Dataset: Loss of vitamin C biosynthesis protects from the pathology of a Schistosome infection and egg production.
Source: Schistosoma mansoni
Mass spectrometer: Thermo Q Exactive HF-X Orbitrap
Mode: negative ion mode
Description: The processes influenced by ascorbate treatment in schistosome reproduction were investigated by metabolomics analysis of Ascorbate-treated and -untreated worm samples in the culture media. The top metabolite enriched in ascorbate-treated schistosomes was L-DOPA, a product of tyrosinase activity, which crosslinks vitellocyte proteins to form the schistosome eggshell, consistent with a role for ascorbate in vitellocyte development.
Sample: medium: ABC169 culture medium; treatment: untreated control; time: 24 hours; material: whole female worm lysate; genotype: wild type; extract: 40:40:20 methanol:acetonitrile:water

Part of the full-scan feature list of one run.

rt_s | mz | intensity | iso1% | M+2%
517 | 140.012 | 3.0e5 | - | -
517 | 205.053 | 2.9e5 | - | -
517 | 280.020 | 2.8e5 | - | -
517 | 349.095 | 2.7e5 | - | -
517 | 284.029 | 2.2e5 | - | -
517 | 154.065 | 2.1e5 | - | -
517 | 146.025 | 1.9e5 | - | -
517 | 186.041 | 1.6e5 | - | -
517 | 119.059 | 1.5e5 | - | -
517 | 77.875 | 1.4e5 | - | -
518 | 300.049 | 3.1e6 | 12 | -
518 | 164.981 | 1.4e6 | - | -
518 | 359.120 | 1.3e6 | - | -
518 | 260.023 | 7.7e5 | - | -
518 | 334.126 | 5.9e5 | - | -
518 | 225.395 | 5.4e5 | - | -
518 | 554.158 | 4.7e5 | - | -
518 | 111.009 | 4.3e5 | - | -
518 | 275.125 | 4.2e5 | - | -
518 | 71.014 | 3.6e5 | - | -
518 | 383.119 | 2.6e5 | - | -
518 | 295.994 | 2.2e5 | - | -
518 | 265.019 | 1.8e5 | - | -
518 | 83.014 | 1.7e5 | - | -
518 | 309.171 | 1.6e5 | - | -
518 | 214.049 | 1.6e5 | - | -
518 | 126.019 | 1.6e5 | - | -
518 | 101.063 | 1.4e5 | - | -
518 | 77.887 | 1.3e5 | - | -
518 | 119.032 | 1.2e5 | - | -
519 | 99.009 | 1.7e6 | - | -
519 | 547.168 | 1.0e6 | 26 | -
519 | 165.015 | 9.3e5 | - | -
519 | 171.041 | 7.9e5 | - | -
519 | 159.030 | 7.8e5 | - | -
519 | 145.051 | 4.5e5 | - | -
519 | 225.397 | 4.4e5 | - | -
519 | 261.073 | 4.1e5 | - | -
519 | 125.900 | 3.6e5 | - | -
519 | 77.040 | 2.7e5 | - | -
